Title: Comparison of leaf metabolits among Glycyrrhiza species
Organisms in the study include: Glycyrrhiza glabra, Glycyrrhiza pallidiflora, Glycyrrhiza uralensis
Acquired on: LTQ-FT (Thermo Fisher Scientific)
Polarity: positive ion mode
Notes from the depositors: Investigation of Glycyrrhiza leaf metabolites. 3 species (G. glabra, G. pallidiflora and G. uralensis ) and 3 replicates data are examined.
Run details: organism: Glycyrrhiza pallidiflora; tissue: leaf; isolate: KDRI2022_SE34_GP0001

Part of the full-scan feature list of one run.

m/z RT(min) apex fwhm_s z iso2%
491.301 42.40 4.0e4 10 1 -
317.132 42.40 2.1e4 7 - -
387.180 42.42 2.4e4 7 - -
369.097 42.44 3.9e4 8 - -
765.326 42.44 3.1e4 6 - -
599.386 42.44 2.3e4 13 1 -
311.995 42.44 2.2e4 19 - -
760.370 42.44 1.9e4 8 - -
357.161 42.47 1.0e5 10 1 -
713.333 42.47 1.0e5 6 1 -
379.152 42.47 8.6e4 10 1 -
965.445 42.47 7.9e4 10 1 25
730.359 42.47 6.0e4 6 1 -
357.166 42.47 5.9e4 10 1 20
735.315 42.47 5.0e4 6 1 -
591.343 42.47 2.8e4 10 - -
374.187 42.47 2.7e4 10 1 -
734.199 42.47 2.7e4 10 - -
339.151 42.47 2.6e4 10 1 -
285.112 42.47 2.2e4 7 - -
379.142 42.47 2.0e4 10 - -
677.375 42.53 8.6e4 11 1 -
694.370 42.53 4.2e4 11 1 -
699.324 42.53 3.9e4 12 1 -
694.389 42.53 2.9e4 12 - -
380.032 42.61 6.0e4 24 - -
309.998 42.61 5.4e4 57 - -
379.038 42.61 3.1e4 12 - -
307.839 42.61 2.1e4 8 3 -
307.994 42.61 2.1e4 236 - -
906.544 42.61 1.8e4 13 1 -
1395.736 42.65 2.8e4 9 2 -
934.994 42.65 2.0e4 14 - -
924.003 42.69 8.7e4 14 1 -
462.248 42.69 7.1e4 17 - -
307.827 42.69 6.9e4 17 3 -
461.758 42.69 5.9e4 17 2 -
1384.746 42.69 5.3e4 11 2 -
461.725 42.69 4.5e4 12 2 -
307.830 42.69 3.4e4 17 3 -
461.764 42.69 2.9e4 14 2 -
942.476 42.69 2.8e4 14 2 -
761.448 42.69 2.5e4 14 - -
230.869 42.69 2.1e4 14 - -
945.513 42.69 2.0e4 11 1 -
235.180 42.72 9.7e4 23 - -
945.424 42.72 6.0e4 19 1 15
461.731 42.72 2.9e4 17 2 -
307.822 42.72 2.1e4 14 3 -
1393.761 42.72 2.1e4 14 - -
308.001 42.76 6.9e4 61 - -
945.462 42.76 5.2e4 19 1 -
501.740 42.76 2.5e4 16 2 -
249.202 42.80 1.9e4 14 - -
271.188 42.84 8.4e4 14 1 -
249.206 42.84 4.6e4 16 - -
266.233 42.84 2.8e4 12 - -
271.183 42.84 2.4e4 16 - -
379.039 42.88 2.7e4 45 - -
540.613 42.88 2.5e4 45 - -
377.042 42.92 3.8e4 16 - -
235.181 42.96 1.0e5 31 - -
235.178 42.96 5.3e4 27 - -
810.400 42.99 3.4e4 126 1 -
374.196 43.02 9.1e4 7 - -
339.159 43.04 6.9e4 8 - -
357.161 43.04 4.4e4 10 1 -
735.315 43.04 3.7e4 6 - -
379.142 43.04 3.6e4 10 1 -
713.332 43.04 3.0e4 6 - -
965.445 43.04 2.9e4 10 1 -
357.167 43.04 2.6e4 10 - -
757.297 43.04 2.3e4 8 - -
877.494 43.07 2.7e4 26 1 -
872.539 43.07 2.1e4 17 1 -
235.181 43.09 9.5e4 7 - -
469.354 43.09 2.6e4 33 1 -
311.995 43.09 1.9e4 24 - -
755.198 43.12 3.2e4 9 1 -
928.357 43.12 1.9e4 11 1 -
893.438 43.15 7.1e4 10 1 11
893.471 43.15 5.9e4 10 1 16
910.518 43.15 3.3e4 10 1 -
441.191 43.15 2.2e4 8 - -
915.418 43.15 2.0e4 9 1 -
915.473 43.20 7.0e4 12 1 13
407.185 43.27 6.7e4 7 1 -
285.070 43.27 3.0e4 10 1 -
315.043 43.29 1.9e4 12 1 -
371.117 43.31 8.0e4 11 1 20
315.050 43.31 6.6e4 8 - -
441.191 43.31 3.1e4 11 - -
372.180 43.31 2.8e4 6 - -
969.507 43.31 2.0e4 9 1 -
763.425 43.34 2.5e4 14 1 -
377.136 43.38 9.5e4 10 1 -
372.181 43.38 6.5e4 7 - -
377.126 43.38 2.4e4 10 1 -
1040.580 43.38 1.9e4 11 1 -
337.136 43.41 2.3e4 10 1 -
